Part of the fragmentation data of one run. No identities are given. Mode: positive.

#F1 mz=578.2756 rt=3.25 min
BEGIN PEAKS
84.050=178
120.087=202
130.089=179
133.113=141
136.081=174
145.056=146
156.081=188
205.099=169
209.133=192
213.092=157
231.061=192
266.163=134
274.108=195
285.137=183
294.136=141
319.160=150
338.175=141
344.141=146
456.221=145
481.222=176
534.250=289
578.279=1000
END PEAKS

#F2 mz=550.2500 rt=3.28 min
BEGIN PEAKS
98.065=145
110.079=227
115.058=227
116.075=200
120.085=181
127.045=191
134.096=146
148.030=150
156.083=170
159.095=214
164.042=150
187.110=1000
195.979=145
199.116=146
203.115=160
235.108=401
263.103=432
264.134=156
278.154=164
288.160=156
296.146=183
302.158=179
END PEAKS

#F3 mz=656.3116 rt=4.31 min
BEGIN PEAKS
127.044=726
145.056=395
163.061=232
187.062=219
205.077=755
215.183=170
229.079=166
237.136=168
295.104=203
339.095=190
399.320=225
400.343=166
421.351=201
439.359=1000
440.355=289
457.369=693
458.376=247
501.139=174
597.377=203
616.409=183
633.397=258
651.418=271
END PEAKS

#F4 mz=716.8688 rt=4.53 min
BEGIN PEAKS
85.035=569
120.083=536
129.060=642
130.064=577
137.070=480
143.122=496
155.084=577
171.116=545
284.150=488
286.136=1000
322.104=626
357.173=748
373.244=577
393.224=520
496.269=504
518.979=561
526.291=512
542.299=488
543.146=585
576.360=520
635.355=650
670.635=520
END PEAKS

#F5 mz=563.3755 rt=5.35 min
BEGIN PEAKS
110.081=121
188.082=131
189.122=107
213.100=125
214.857=115
235.087=111
255.966=103
257.077=123
259.079=129
262.115=119
277.131=105
281.130=125
282.946=115
304.157=121
308.303=123
337.197=105
345.172=159
384.804=107
438.118=113
466.211=137
558.618=129
563.374=1000
END PEAKS

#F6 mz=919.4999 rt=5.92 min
BEGIN PEAKS
101.076=623
140.077=792
157.131=490
167.034=604
177.119=443
179.178=472
363.152=472
390.954=481
442.455=528
512.339=472
513.194=585
530.129=434
530.339=443
579.294=519
612.216=462
722.519=434
750.396=802
752.233=500
759.441=519
811.162=528
856.539=679
919.507=1000
END PEAKS

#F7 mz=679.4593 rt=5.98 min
BEGIN PEAKS
117.965=122
120.090=111
129.058=134
131.007=134
145.032=120
159.118=113
247.020=147
312.112=118
313.201=109
346.254=118
372.113=136
490.860=111
494.703=161
496.265=140
498.229=127
519.247=109
551.116=127
583.354=127
609.357=136
615.279=136
654.356=127
679.465=1000
END PEAKS

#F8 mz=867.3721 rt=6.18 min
BEGIN PEAKS
104.053=53
151.012=69
170.103=48
297.149=44
311.238=48
317.193=49
358.218=59
369.147=51
437.198=52
438.202=69
453.118=44
453.166=1000
454.167=574
455.171=122
473.112=45
505.107=45
652.226=46
659.098=47
693.090=52
770.271=52
786.342=48
791.384=46
END PEAKS

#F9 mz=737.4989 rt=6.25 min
BEGIN PEAKS
95.060=123
109.107=113
117.098=98
164.924=105
173.998=99
199.108=112
213.054=98
249.218=91
251.148=94
278.041=96
278.954=106
370.201=115
408.282=129
428.357=101
430.978=106
432.279=93
437.189=254
546.283=93
564.590=94
651.093=103
678.441=91
737.500=1000
END PEAKS

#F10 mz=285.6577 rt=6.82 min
BEGIN PEAKS
104.114=868
105.117=393
110.116=292
112.994=443
125.010=274
125.103=292
131.005=283
131.023=292
136.940=375
139.037=311
158.049=324
160.896=352
162.951=502
180.959=644
181.969=279
184.080=1000
199.114=297
201.164=301
212.158=283
240.226=324
244.031=329
247.180=279
END PEAKS

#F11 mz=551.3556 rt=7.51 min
BEGIN PEAKS
88.045=95
107.092=95
110.079=146
121.067=103
133.092=97
141.109=119
184.076=282
185.082=103
197.107=141
208.009=117
215.962=104
244.132=97
265.174=92
301.139=112
342.297=104
368.330=99
382.293=106
409.131=104
432.271=106
443.259=95
461.326=97
551.358=1000
END PEAKS

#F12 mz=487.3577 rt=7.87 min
BEGIN PEAKS
160.120=107
188.030=84
207.128=105
213.019=99
225.077=90
241.982=99
252.900=94
271.138=109
278.864=92
299.137=92
305.131=84
316.206=83
319.271=84
344.227=101
381.338=109
397.011=84
409.368=141
417.256=94
434.186=114
439.313=105
472.187=107
487.358=1000
END PEAKS

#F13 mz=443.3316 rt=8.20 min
BEGIN PEAKS
85.107=70
93.076=72
99.121=99
111.090=85
123.127=91
124.089=77
136.073=88
155.932=78
164.936=84
181.061=91
217.109=81
218.966=101
249.161=96
261.137=77
279.153=77
296.252=91
311.294=71
323.118=75
385.178=71
413.064=75
423.782=84
443.332=1000
END PEAKS

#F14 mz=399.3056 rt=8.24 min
BEGIN PEAKS
111.055=124
130.105=96
135.004=99
159.123=91
167.014=111
185.082=98
185.144=103
202.160=94
223.015=94
256.086=108
263.210=88
264.262=114
293.204=88
296.291=171
297.293=89
311.293=96
336.306=88
343.218=96
357.297=116
379.046=89
387.284=101
399.305=1000
END PEAKS

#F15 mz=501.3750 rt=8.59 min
BEGIN PEAKS
111.051=125
140.072=123
141.076=119
142.947=109
144.081=162
155.035=119
180.188=154
181.093=102
215.031=127
223.039=148
228.069=111
246.221=100
291.271=96
314.208=131
331.042=113
362.259=102
376.335=111
398.918=100
417.232=109
421.025=96
441.332=123
501.378=1000
END PEAKS

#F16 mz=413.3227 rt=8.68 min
BEGIN PEAKS
85.110=87
95.087=78
109.070=85
144.086=117
165.167=75
181.099=75
203.105=92
210.157=96
222.155=94
229.058=127
256.004=132
274.125=80
314.173=103
336.304=99
337.208=73
338.205=89
371.161=96
372.109=85
397.280=101
397.435=75
410.446=78
413.323=1000
END PEAKS

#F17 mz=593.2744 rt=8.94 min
BEGIN PEAKS
104.112=110
147.125=112
164.109=107
164.929=92
177.164=191
184.080=96
203.182=123
217.144=96
248.203=129
253.027=92
272.698=92
283.863=108
318.962=108
419.285=136
461.224=116
493.272=92
505.234=178
533.268=156
565.276=92
575.259=92
591.449=94
593.279=1000
END PEAKS

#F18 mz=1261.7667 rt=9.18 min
BEGIN PEAKS
176.846=50
186.080=68
204.089=238
222.102=41
366.139=1000
367.143=201
554.607=44
572.528=50
END PEAKS

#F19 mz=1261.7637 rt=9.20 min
BEGIN PEAKS
138.058=43
176.200=42
186.077=74
198.153=46
204.089=182
205.089=65
206.087=41
216.035=44
222.099=43
283.039=42
307.874=55
323.959=41
358.124=50
366.137=1000
366.900=55
367.140=226
516.650=41
572.531=58
573.536=60
651.095=42
690.236=53
END PEAKS

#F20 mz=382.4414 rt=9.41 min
BEGIN PEAKS
53.949=161
81.076=179
89.069=230
107.976=194
109.107=454
112.124=176
113.100=167
127.123=143
128.131=185
170.165=143
176.968=179
177.093=161
177.169=152
178.893=182
184.887=152
188.148=152
218.138=137
225.190=206
338.341=152
342.249=191
363.326=158
382.439=1000
END PEAKS

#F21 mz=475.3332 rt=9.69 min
BEGIN PEAKS
95.093=120
115.970=124
135.125=158
172.115=138
185.079=124
213.155=127
214.137=133
215.132=169
216.136=300
217.094=169
220.945=133
230.162=156
242.158=135
243.139=147
243.160=124
258.186=1000
259.185=491
308.243=173
311.220=142
349.309=122
374.248=151
435.285=133
END PEAKS

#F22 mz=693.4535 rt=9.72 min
BEGIN PEAKS
82.955=56
124.091=67
163.076=62
211.095=76
227.134=99
228.129=52
245.059=62
349.164=57
351.258=51
368.112=59
427.292=59
437.211=113
487.290=53
505.345=144
506.352=88
550.029=53
614.512=53
658.445=58
690.491=102
691.451=62
691.512=75
693.452=1000
END PEAKS

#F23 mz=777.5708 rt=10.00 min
BEGIN PEAKS
117.097=247
118.100=123
133.092=111
157.106=115
197.021=138
197.071=115
198.861=111
213.109=115
235.056=105
255.162=115
277.121=117
285.811=103
293.164=103
341.178=140
403.177=107
409.275=130
490.120=117
519.255=105
553.676=132
611.380=121
703.569=134
777.573=1000
END PEAKS

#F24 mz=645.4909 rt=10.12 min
BEGIN PEAKS
80.956=74
114.898=77
137.066=72
138.924=102
190.895=112
202.092=92
202.120=78
204.103=75
308.957=78
309.169=80
337.266=106
346.118=85
371.228=80
373.072=98
377.273=120
425.392=77
427.284=78
461.245=75
475.484=102
515.386=72
643.522=75
645.492=1000
END PEAKS

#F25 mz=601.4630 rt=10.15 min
BEGIN PEAKS
121.102=74
143.097=99
158.972=89
163.114=86
182.090=81
207.136=71
216.971=106
218.094=87
219.070=87
261.179=79
285.822=69
293.219=93
294.206=80
301.141=86
341.000=67
383.156=73
389.329=83
457.330=87
599.033=70
599.310=114
599.456=104
601.464=1000
END PEAKS

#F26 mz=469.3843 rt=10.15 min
BEGIN PEAKS
97.072=103
116.060=107
135.083=98
148.124=84
167.075=81
184.890=103
216.146=110
225.161=88
239.155=88
243.298=89
244.844=100
305.201=98
327.913=102
335.214=98
355.230=126
371.162=86
403.404=98
404.032=96
412.329=86
426.336=82
450.216=91
469.386=1000
END PEAKS

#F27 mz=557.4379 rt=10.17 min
BEGIN PEAKS
107.113=56
133.095=49
140.963=58
164.154=60
165.101=48
207.068=52
246.964=62
248.062=65
263.075=71
335.254=48
369.163=53
369.197=62
371.213=48
393.269=48
393.360=48
427.059=52
499.202=49
554.341=68
555.315=54
555.362=66
555.428=52
557.436=1000
END PEAKS

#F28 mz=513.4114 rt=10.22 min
BEGIN PEAKS
80.953=82
111.044=96
124.096=74
125.074=69
135.014=77
158.968=73
180.081=64
181.083=87
183.180=68
185.889=88
210.993=72
258.082=88
283.167=62
283.264=130
336.803=62
361.072=86
413.428=78
415.310=64
470.039=76
495.319=62
511.401=86
513.412=1000
END PEAKS

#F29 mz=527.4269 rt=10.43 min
BEGIN PEAKS
107.974=121
130.101=125
133.033=141
155.830=148
165.126=144
184.890=155
190.905=227
191.038=144
194.213=158
200.001=151
205.110=137
206.887=125
239.176=155
255.067=137
273.148=121
278.805=123
282.281=144
302.301=135
389.290=128
500.362=195
524.806=123
527.425=1000
END PEAKS

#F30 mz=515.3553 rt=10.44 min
BEGIN PEAKS
81.076=161
135.116=152
145.099=164
161.022=188
188.074=170
197.186=167
242.845=158
247.045=173
249.143=191
261.183=191
292.171=170
299.206=152
302.149=203
340.281=149
349.231=179
426.800=167
467.289=149
469.332=185
483.520=233
512.489=173
513.404=663
515.351=1000
END PEAKS

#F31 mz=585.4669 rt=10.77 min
BEGIN PEAKS
89.072=141
105.077=114
117.096=122
140.965=108
171.102=118
184.895=251
184.981=120
198.872=106
209.071=116
254.251=108
275.016=106
280.073=110
281.294=201
282.279=164
284.282=110
319.174=126
458.367=128
481.383=114
563.602=116
583.454=153
583.504=135
585.466=1000
END PEAKS

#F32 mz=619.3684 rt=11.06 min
BEGIN PEAKS
165.072=120
192.083=136
222.084=120
232.909=118
242.288=122
313.181=320
314.222=138
319.022=138
341.220=142
349.160=136
357.259=138
361.117=134
371.170=122
491.296=118
492.550=172
527.354=150
555.277=124
573.361=144
586.228=114
616.517=124
617.395=172
619.367=1000
END PEAKS

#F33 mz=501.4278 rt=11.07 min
BEGIN PEAKS
80.956=373
95.089=330
158.967=357
177.024=341
199.040=297
231.066=330
234.127=249
293.286=265
300.796=362
335.217=265
352.198=341
400.237=265
409.243=324
427.264=249
443.229=260
454.274=330
455.444=249
457.277=432
458.276=459
463.194=330
499.339=292
501.426=1000
END PEAKS

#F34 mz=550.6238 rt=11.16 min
BEGIN PEAKS
132.988=125
142.940=184
145.089=132
184.896=123
186.121=121
201.055=134
205.115=123
207.029=125
242.844=134
245.220=136
246.972=138
308.197=125
315.187=208
327.192=127
343.223=145
348.157=132
349.315=136
382.210=134
470.183=129
475.300=136
480.802=156
550.622=1000
END PEAKS

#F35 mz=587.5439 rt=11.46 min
BEGIN PEAKS
158.966=141
182.057=137
198.863=111
222.904=117
242.287=122
245.006=139
253.063=115
269.858=120
271.887=111
284.833=128
291.270=113
321.142=115
356.214=109
373.170=120
405.190=126
439.319=115
442.274=107
454.069=111
462.136=117
462.302=107
585.470=152
587.546=1000
END PEAKS

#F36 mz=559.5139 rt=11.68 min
BEGIN PEAKS
95.095=289
124.089=151
158.972=292
184.892=187
216.928=154
220.958=235
236.996=154
238.154=178
254.309=175
279.065=169
283.161=157
297.102=151
303.859=169
329.150=151
371.176=172
372.160=187
425.295=181
426.128=151
476.904=154
515.321=268
557.459=199
559.513=1000
END PEAKS

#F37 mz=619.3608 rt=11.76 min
BEGIN PEAKS
158.976=132
184.133=153
193.202=168
215.141=132
216.924=130
226.961=125
229.074=125
254.299=144
282.319=141
311.289=161
367.298=134
371.152=206
421.291=127
455.132=170
464.514=127
487.419=141
532.990=134
573.350=132
616.509=132
617.403=254
617.457=211
619.360=1000
END PEAKS

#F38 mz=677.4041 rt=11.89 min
BEGIN PEAKS
90.986=245
98.931=215
137.137=188
173.154=181
185.130=215
186.129=221
189.018=235
216.968=185
233.908=201
242.922=181
245.114=174
249.032=185
313.211=181
336.838=188
345.197=181
371.150=228
485.334=208
496.415=185
590.963=174
674.540=272
675.435=198
677.398=1000
END PEAKS

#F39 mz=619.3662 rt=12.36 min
BEGIN PEAKS
90.982=809
121.070=708
133.031=708
133.092=786
162.998=708
169.094=708
176.071=719
185.039=674
198.901=708
270.037=708
317.169=719
329.240=798
346.810=933
356.952=820
359.221=798
365.270=708
373.326=708
573.362=1000
574.617=719
616.579=764
617.406=933
617.511=696
END PEAKS

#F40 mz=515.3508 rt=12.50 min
BEGIN PEAKS
80.954=140
90.984=135
135.007=152
172.940=147
179.979=166
185.989=182
233.076=126
245.111=133
249.114=128
253.137=130
271.167=128
299.153=130
303.127=149
313.137=123
319.192=133
363.285=128
375.325=137
402.319=161
449.200=135
471.491=163
513.302=133
515.349=1000
END PEAKS

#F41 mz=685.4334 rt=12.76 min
BEGIN PEAKS
117.096=134
134.092=136
193.209=170
235.175=154
246.914=150
288.942=130
315.185=130
357.083=130
371.161=150
379.984=145
380.411=148
383.024=143
399.101=136
427.169=134
470.276=132
521.337=134
568.357=139
620.522=134
683.438=172
683.530=166
683.601=143
685.434=1000
END PEAKS

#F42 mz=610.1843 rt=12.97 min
BEGIN PEAKS
87.056=154
149.052=281
167.055=207
221.088=219
239.099=416
240.095=237
281.052=298
282.319=802
283.313=194
285.012=488
299.062=484
301.058=168
344.972=143
355.071=1000
356.073=354
357.069=407
418.997=396
420.012=162
520.583=437
521.330=136
606.737=132
608.667=175
END PEAKS

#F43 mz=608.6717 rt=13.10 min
BEGIN PEAKS
87.050=96
87.969=103
96.920=124
123.117=104
147.919=114
201.023=103
242.850=111
268.308=136
282.316=1000
283.317=210
296.896=96
299.302=109
329.077=106
385.183=108
399.252=99
429.284=99
454.495=99
475.277=109
520.576=109
537.393=133
560.791=114
608.663=141
END PEAKS

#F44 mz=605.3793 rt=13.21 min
BEGIN PEAKS
131.075=80
158.967=55
200.959=108
226.950=104
242.928=51
336.827=52
366.904=63
369.203=79
467.163=63
493.915=56
521.585=53
537.391=1000
537.482=74
538.278=53
538.394=357
538.463=53
539.401=72
540.400=57
541.201=61
542.279=61
574.304=69
578.576=56
END PEAKS

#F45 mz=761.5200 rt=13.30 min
BEGIN PEAKS
86.105=73
123.055=64
124.044=98
126.973=63
184.078=203
187.121=62
240.898=74
247.119=1000
248.117=193
265.162=65
316.797=65
331.722=65
339.914=62
351.728=62
355.871=83
427.782=62
428.683=67
499.876=67
537.396=250
538.387=84
576.203=63
758.478=63
END PEAKS

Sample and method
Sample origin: Mus musculus
Mass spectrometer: maXis
Run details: sex: female; extract: ethanol-water (9:1); health: healthy; method: extraction ethanol-water (9:1); C18 positive ESI; genotype: germ free
Title: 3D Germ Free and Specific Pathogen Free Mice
